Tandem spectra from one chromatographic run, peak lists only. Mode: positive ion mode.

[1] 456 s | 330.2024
strong (>30%): 95.0841 129.0999 144.0794 170.9664 171.9763 172.9825 185.9920 186.9993 283.0599 284.0644
medium (5-30%): 121.0995 130.1197 135.0914 147.1129 162.1255 171.9496 173.9692 184.9849 188.9935 266.0493 278.1352 285.0600

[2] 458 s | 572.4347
strong (>30%): 129.1012 133.0848 572.4366
medium (5-30%): 103.0740 116.0689 120.0788 124.0793 146.0917 155.0974 172.9826 175.1142 177.1125 183.1512 262.1214 281.1278 285.0732 305.0928 307.0555 337.1188 441.1395 568.2660 569.2701

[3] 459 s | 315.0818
strong (>30%): 95.0836 185.9912
medium (5-30%): 96.0876 155.0264 184.9844 186.9957 187.9876 202.9940
weak (<5%): 129.9766 172.9828 204.9870 312.1941

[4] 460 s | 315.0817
strong (>30%): 95.0837 185.9913
medium (5-30%): 96.0875 155.0263 184.9837 186.9948 187.9875 202.9940
weak (<5%): 156.9879 172.9831

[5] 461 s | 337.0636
strong (>30%): 129.1020
medium (5-30%): 95.0837 97.0992 105.0692 107.0463 109.0968 121.0999 136.0384 141.1028 144.0788 147.1115 174.1277 186.1252 186.9952 187.9872 188.9849 220.1331 224.9722 260.1962 274.2227 281.1965 337.0643

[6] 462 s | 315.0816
strong (>30%): 95.0837 185.9913
medium (5-30%): 155.0263 184.9841 186.9946 187.9871 202.9940
weak (<5%): 96.0870 156.9876 157.0226 203.9967 204.9913 297.0723

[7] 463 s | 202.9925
strong (>30%): 105.0680
medium (5-30%): 103.0525 106.0717
weak (<5%): 105.0428 122.0949 185.9906

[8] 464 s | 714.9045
strong (>30%): 215.1388 286.1767 357.2112
medium (5-30%): 112.0742 120.0803 133.0845 143.0797 159.0917 169.0957 169.1349 216.1366 233.1681 245.1205 261.1597 287.1787 299.1756 355.2305 385.4648 447.2290 455.3120 456.2775 470.3009

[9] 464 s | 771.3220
strong (>30%): 771.3268
medium (5-30%): 128.0697 130.0303 170.0807 188.0909 232.1335 250.1431 449.1743 450.1786 584.2421 585.2423
weak (<5%): 140.0698 156.0473 158.0800 215.1060 233.1177 251.1451 277.1018 307.1125 371.1953 407.2174 566.2311

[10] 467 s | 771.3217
strong (>30%): 133.0808 139.0445 140.0689 161.1151 164.0917 170.0795 180.1009 197.1270 227.1018 230.1607 232.1342 244.1282 389.1969 407.2170 526.8998 539.0251 559.2266 595.8232 678.3180 700.3506 749.1819 771.3252

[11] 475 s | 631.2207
strong (>30%): 124.0768 133.0849 169.0975 215.1388 268.1663 286.1767 357.2127
medium (5-30%): 102.0654 103.0733 141.1004 146.0942 177.1131 186.9995 191.1260 229.1545 287.1790 353.2505 381.2515 444.1403 453.8054 456.2779 494.3314

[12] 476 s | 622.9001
strong (>30%): 102.0658 131.0857 133.0856 169.0967 177.1129 215.1381 268.1640 286.1760 357.2126 381.2523 494.3318
medium (5-30%): 109.0736 124.0791 129.0902 141.1001 143.0812 153.1003 168.1037 239.1353 338.2049 444.8008 569.3665

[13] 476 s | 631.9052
strong (>30%): 124.0789 133.0852 146.0924 168.1079 177.1123 215.1379 286.1753 357.2135 631.9111
medium (5-30%): 102.0652 131.0871 169.0973 190.1193 221.1383 287.1791 319.0545 339.2085 456.2827 494.3345 524.8442 525.3444 622.9048

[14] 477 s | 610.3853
strong (>30%): 124.0791 131.0873 133.0847 146.0925 168.1030 319.0542
medium (5-30%): 101.0591 102.0654 103.0730 109.0734 153.1010 166.0898 173.0965 177.1128 212.1340 213.1602 215.1370 221.1377 239.1376 286.1776 291.2051 338.2059

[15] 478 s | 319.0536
strong (>30%): 99.0782 235.0881 319.0549
medium (5-30%): 99.9821 105.0682 129.1009 134.0771 134.0932 154.0150 155.0260 170.9676 180.0343 182.9687 200.9807 205.1336 208.0309 209.0386 218.9903 257.0065 299.0498 300.0528 301.0545

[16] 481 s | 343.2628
strong (>30%): 240.2320
medium (5-30%): 129.1009 241.2339
weak (<5%): 95.0835 109.1002 147.1095 183.1740 186.1219

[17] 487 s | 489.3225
strong (>30%): 102.0655 124.0790 131.0873 133.0850 140.0706 141.1004 143.0814 155.1167 177.1119 185.1640 199.1806 213.1572 215.1385 286.1780 296.1962 310.2102 311.2060 475.3284
medium (5-30%): 146.0910 169.0974 314.2065 357.2134

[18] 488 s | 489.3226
strong (>30%): 286.1754 439.7907 489.3239
medium (5-30%): 133.0854 143.0796 177.1106 185.1646 199.1807 213.1592 215.1365 268.1647 310.2136 357.2130 390.2774 391.2638 404.2913 409.2756 425.7917 432.7812 440.2887 475.3244 475.8243

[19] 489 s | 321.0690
strong (>30%): 321.0696
medium (5-30%): 95.0834 105.0686 185.9926 186.9995 206.1529 242.9591
weak (<5%): 106.0722 122.0963 129.1000 131.9744 136.0083 152.0141 155.9938 157.0811 187.9639 189.9845 193.9852 225.0144 233.9940 279.0693 280.0192

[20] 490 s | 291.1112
strong (>30%): 105.0681
medium (5-30%): 95.0845 103.0511 106.0703 122.0955 129.0994 130.0832 186.9987 274.2129 275.2201 291.1107
weak (<5%): 110.0697 127.0524 127.0858 132.0776 137.0925 144.0281 144.0815 148.0724 182.1026 204.1371 209.0806

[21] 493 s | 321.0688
strong (>30%): 321.0702
medium (5-30%): 131.9727 159.9681 187.9637
weak (<5%): 104.9618 129.9781 130.9812 132.9758 144.0806 185.9688 185.9898 186.9677 186.9963 188.9690 189.9655 192.0324 212.9494 213.0126 224.9457 225.0140 272.0237 281.0247

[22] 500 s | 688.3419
strong (>30%): 133.0842 177.1111 685.3417 686.3484
medium (5-30%): 101.0582 102.0667 109.0747 117.0876 124.0795 131.0863 144.0765 153.1003 168.1050 190.1201 198.0755 226.1475 269.1147 273.1942 295.1802 321.0671 335.1512 363.1510

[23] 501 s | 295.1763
strong (>30%): 186.9993
medium (5-30%): 95.0839 154.0186 185.9915 212.0070 213.0148 281.0778 295.1773
weak (<5%): 131.9926 153.0095 184.9843 188.0027 196.9839 220.0893 225.0152

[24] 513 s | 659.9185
strong (>30%): 124.0793 133.0845 146.0928 177.1119 239.1393 286.1750 338.2075 451.2903
medium (5-30%): 102.0665 109.0733 129.0890 131.0873 147.0994 153.1008 168.1035 175.1160 191.1275 197.1268 215.1389 310.2120 339.2108 357.2128

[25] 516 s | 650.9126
strong (>30%): 102.0658 124.0795 133.0848 177.1123
medium (5-30%): 101.0577 103.0734 109.0740 117.0899 129.0896 131.0877 138.0954 146.0925 147.1010 153.1008 168.1045 175.1148 191.1268 215.1394 239.1391 321.0702 338.2075 451.2922

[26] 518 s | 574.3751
strong (>30%): 102.0658 124.0791 133.0848 177.1121 574.3760
medium (5-30%): 103.0732 109.0737 129.0903 131.0871 143.1170 146.0926 147.1008 153.1010 168.1064 171.1123 175.1142 191.1265 284.1967 286.1758 524.8494 560.3769 560.8752

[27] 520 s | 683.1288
strong (>30%): 131.0871 133.0850 177.1127
medium (5-30%): 101.0581 102.0654 103.0739 109.0741 117.0899 124.0791 129.0903 134.0881 146.0920 147.1005 153.1005 168.1048 175.1148 182.1218 191.1274 204.1360 221.1383 239.1381 338.2097

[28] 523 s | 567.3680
strong (>30%): 102.0659 133.0850 177.1116 437.1927
medium (5-30%): 101.0582 103.0744 109.0740 116.0821 124.0793 129.0905 131.0874 144.0741 146.0930 147.0997 151.0847 153.0995 168.1054 175.1136 191.1283 221.1366 235.1531 286.1777

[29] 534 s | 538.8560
strong (>30%): 124.0792 131.0867 133.0848 177.1110 538.8572
medium (5-30%): 102.0664 103.0729 109.0734 129.0897 138.0951 146.0927 147.0999 153.1010 160.1080 168.1066 191.1267 197.1282 213.1589 286.1769 357.2164 524.8606 525.3602

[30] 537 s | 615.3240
strong (>30%): 102.0658 124.0790 133.0843 177.1115
medium (5-30%): 101.0586 103.0739 109.0740 117.0892 129.0894 131.0870 134.0900 138.0955 146.0929 147.1003 153.1002 160.1093 168.1053 173.1162 175.1143 182.1227 191.1280 615.3248

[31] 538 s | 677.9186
strong (>30%): 133.0845 239.1388 286.1763 310.2115 338.2070 451.2918
medium (5-30%): 124.0794 131.0877 146.0923 147.1000 168.1024 177.1117 215.1381 339.2098 357.2131 437.1956 452.2943 478.2629 564.3739 668.9155 669.4191 677.9108

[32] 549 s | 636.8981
strong (>30%): 112.0745 133.0849 140.0692 177.1122 197.0921 268.1651 296.1609
medium (5-30%): 101.0579 102.0665 103.0732 109.0734 124.0789 129.0899 131.0876 146.0916 147.1005 153.1005 175.1162 211.1075 282.1812 286.1753 297.1647

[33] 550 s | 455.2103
strong (>30%): 184.0987 326.0955
medium (5-30%): 144.0789 185.1054 327.0972 328.0922 455.2101
weak (<5%): 157.0858 171.0903 183.0900 217.0784 218.0798 373.2067 453.1642

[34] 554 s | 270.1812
strong (>30%): 270.1825
medium (5-30%): 95.0471 95.0834 103.0536 105.0687 115.0537 119.0821 122.0581 124.1100 137.1325 141.9710 143.0715 144.0791 155.0580 167.0610 168.0676 185.0712 230.1889 234.2227 252.2324 267.1953 268.1998

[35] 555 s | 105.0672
strong (>30%): 103.0527
medium (5-30%): 95.0450 95.0595 105.0664

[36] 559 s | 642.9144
strong (>30%): 133.0845 177.1120 642.9180
medium (5-30%): 102.0657 103.0734 109.0737 124.0793 129.0897 131.0873 146.0929 147.1004 153.1001 175.1148 191.1276 204.1337 211.1074 235.1514 296.1590 308.1990 310.1762 338.2082 407.2161

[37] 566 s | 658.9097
strong (>30%): 112.0735 140.0694 211.1072 310.1754
medium (5-30%): 102.0650 103.0738 133.0844 140.1052 147.1005 168.1023 177.1115 183.1120 212.1105 215.1393 225.1237 239.1371 282.1807 296.1963 311.1784 324.1913 423.2579 655.8726

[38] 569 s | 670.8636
strong (>30%): 133.0845 168.1021 239.1386 338.2072 666.3920 666.8929 667.3953 670.8688
medium (5-30%): 112.0731 131.0857 140.0690 140.1059 184.0954 211.1071 215.1388 300.1895 310.1769 310.2124 451.2893 616.8574 665.8927 667.8965

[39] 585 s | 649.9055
strong (>30%): 133.0842 138.0905 140.1059 166.0861 168.1017 237.1228 239.1385 296.1966 336.1924 338.2079
medium (5-30%): 129.0904 143.0810 147.1014 169.0997 211.1081 282.1795 286.1745 310.2130 324.1909 357.2136 387.2195 449.2731

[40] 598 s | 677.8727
strong (>30%): 630.3595 673.4001 673.9010 674.4017 677.8766
medium (5-30%): 133.0854 140.1042 168.1030 239.1404 608.3770 609.3776 631.3645 672.8978 674.9057
weak (<5%): 131.0873 324.1921 338.2068 486.7719 623.8681 624.3638 632.3666 675.4004

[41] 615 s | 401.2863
strong (>30%): 296.2951 401.2874
medium (5-30%): 297.2975
weak (<5%): 95.0843 104.0086 109.1003 129.0973 133.0816 159.9988 296.3270 298.3008 357.2481 383.2287 397.2955

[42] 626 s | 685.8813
strong (>30%): 140.1066 168.1018 239.1389 685.8846
medium (5-30%): 124.0735 141.1073 169.1008 211.1429 215.1388 240.1400 310.2136 338.2085 386.7072 387.2080 387.7077 388.2106 388.7073 507.7819 680.9126 681.4109 681.9155 683.8904

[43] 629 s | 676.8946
strong (>30%): 168.1016 239.1388 338.2071 676.8975
medium (5-30%): 140.1060 240.1420 310.2119 339.2098 451.2917 627.3615 657.9246 658.4257 668.9152 669.4161 669.9196
weak (<5%): 211.1443 311.2136 452.2944 549.8483 627.8620 630.3724 670.4194

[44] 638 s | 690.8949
strong (>30%): 140.1065 168.1018 239.1388 686.3848 686.8840 687.3848 687.8882
medium (5-30%): 141.1084 215.1397 240.1417 310.2100 338.2063 387.7103 388.2110 388.7061 389.7086 444.7533 459.2444 614.3288 685.8824 688.3896 688.8891

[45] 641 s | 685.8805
strong (>30%): 685.8839
medium (5-30%): 140.1060 168.1020 239.1387 338.2072 681.4080
weak (<5%): 124.0740 215.1368 240.1393 286.1747 310.2121 386.7075 387.7076 443.2496 457.2457 492.7815 493.7831 507.7787 529.3043 680.9111 681.9131 683.8895

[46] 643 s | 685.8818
strong (>30%): 685.8843
medium (5-30%): 140.1061 168.1014 239.1391 338.2049 681.4135 681.9113
weak (<5%): 215.1384 240.1403 310.2104 386.7049 387.7077 388.2060 443.2490 451.2933 492.7818 507.7822 508.2822 529.3048 529.8018 680.9105 683.8867

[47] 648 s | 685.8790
strong (>30%): 140.1058 168.1019 239.1384 681.4095 685.8853
medium (5-30%): 215.1390 310.2112 338.2081 386.2121 386.7106 387.7054 388.2061 388.7011 389.2051 492.7803 493.7844 528.3026 530.3032 578.8239 680.9109 681.9109 683.8950

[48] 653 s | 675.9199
strong (>30%): 168.1019 182.1175 239.1390 253.1541 324.2287 338.2069 352.2227 465.3077 664.9317 675.9235
medium (5-30%): 140.1058 154.1213 240.1423 254.1576 310.2119 325.2313 339.2095 353.2254 451.2921 466.3103 665.4346 665.9366

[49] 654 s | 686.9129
strong (>30%): 686.9139
medium (5-30%): 683.9034 684.4092 684.9047
weak (<5%): 140.1045 168.1017 169.1031 182.1153 239.1370 253.1533 254.1597 310.2097 324.2284 338.2049 352.2228 465.3028 637.8824 675.9153 676.4249 676.9238 685.3863 685.4128

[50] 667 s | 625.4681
strong (>30%): 324.2294
medium (5-30%): 322.2137 323.2175 325.2325
weak (<5%): 326.2360

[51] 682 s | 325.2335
strong (>30%): 97.0980 105.0672 282.2782 285.1780 312.3254 325.2368
medium (5-30%): 96.0867 97.9647 100.0849 109.0737 110.1027 112.0280 121.0131 149.1329 154.0680 156.9947 164.9853 189.0470 196.0858 212.2104 234.1835 267.1653

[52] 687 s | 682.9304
strong (>30%): 168.1381 196.1322 267.1694 366.2376
medium (5-30%): 133.0843 182.1171 197.1350 210.1513 215.1362 239.1760 253.1549 268.1736 286.1756 324.2256 338.2431 339.2453 367.2422 429.2685 479.3203 480.3254 671.4937 679.9059

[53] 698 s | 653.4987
strong (>30%): 338.2449
medium (5-30%): 336.2308 339.2491
weak (<5%): 107.9647 158.9648 168.1024 226.9538 239.1367 340.2529

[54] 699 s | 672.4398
strong (>30%): 168.1377 196.1328 267.1700 338.2431 366.2371
medium (5-30%): 140.1054 143.0811 154.1213 169.1422 182.1183 197.1350 239.1380 239.1761 253.1527 268.1729 286.1759 338.2042 339.2461 352.2206 357.2123 367.2401 479.3257

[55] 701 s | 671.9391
strong (>30%): 196.1332 267.1706 366.2392 671.9368
medium (5-30%): 168.1032 168.1377 169.1406 182.1173 197.1367 239.1381 253.1544 268.1714 286.1779 326.2450 338.2432 339.2450 367.2392 369.2916 456.2801 479.3222 480.3286 538.8557

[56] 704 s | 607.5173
strong (>30%): 304.2630
medium (5-30%): 105.0681 122.0950 305.2663
weak (<5%): 326.2459

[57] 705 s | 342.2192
strong (>30%): 101.9498 105.0680 109.0977 110.0953 111.1147 112.0875 120.0411 135.0003 143.0835 152.0503 159.1013 163.9734 174.9803 188.8937 203.8706 221.0972 221.9382 231.1684 250.1406 254.2839 308.2940 330.3262

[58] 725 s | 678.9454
strong (>30%): 210.1485 281.1857 352.2603 380.2544 678.9462
medium (5-30%): 119.0838 182.1542 211.1505 213.1604 282.1892 286.1728 353.2629 381.2567 427.3018 493.3391 494.3392 569.3685 606.4244
weak (<5%): 357.2166 538.8584 593.8924 668.4370

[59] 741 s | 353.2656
strong (>30%): 95.0847 97.0985 99.1131 114.1082 122.0939 129.9847 131.0002 133.0845 151.1505 177.0536 194.1632 267.8559 279.0928 283.1740 310.1663 337.3051 351.3713 353.2683
medium (5-30%): 105.0695 175.1077 199.0293 218.0787

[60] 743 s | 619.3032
strong (>30%): 619.3057
medium (5-30%): 119.0842 120.0871 601.2938
weak (<5%): 129.0535 135.0031 175.0425 199.0757 311.1638 312.1696 329.1726 437.1969 598.3237 599.3256 602.2981 603.3029

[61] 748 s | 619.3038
strong (>30%): 619.3062
medium (5-30%): 119.0842 120.0871 601.2946
weak (<5%): 117.0353 129.9873 184.8897 199.1180 205.1061 218.9187 234.1848 265.9623 292.1925 313.8524 316.1827 345.7887 415.2515 437.1952 553.2568 554.2589 598.3198 617.2795

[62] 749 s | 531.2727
strong (>30%): 119.0841
medium (5-30%): 120.0878 133.0642 141.1123 263.1274
weak (<5%): 135.0795

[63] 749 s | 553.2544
strong (>30%): 119.0841 553.2556
medium (5-30%): 120.0874 133.0635
weak (<5%): 107.9662 121.0910 129.9866 134.0659 135.0803 136.0830 157.1010 263.1274 264.1313 398.2043 419.1836 420.1848 532.2786 533.2808

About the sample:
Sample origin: Xenorhabdus
Acquired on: impact
Preparation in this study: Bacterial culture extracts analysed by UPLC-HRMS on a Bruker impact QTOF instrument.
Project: Xenorhabdus Photorhabdus GoetheUni
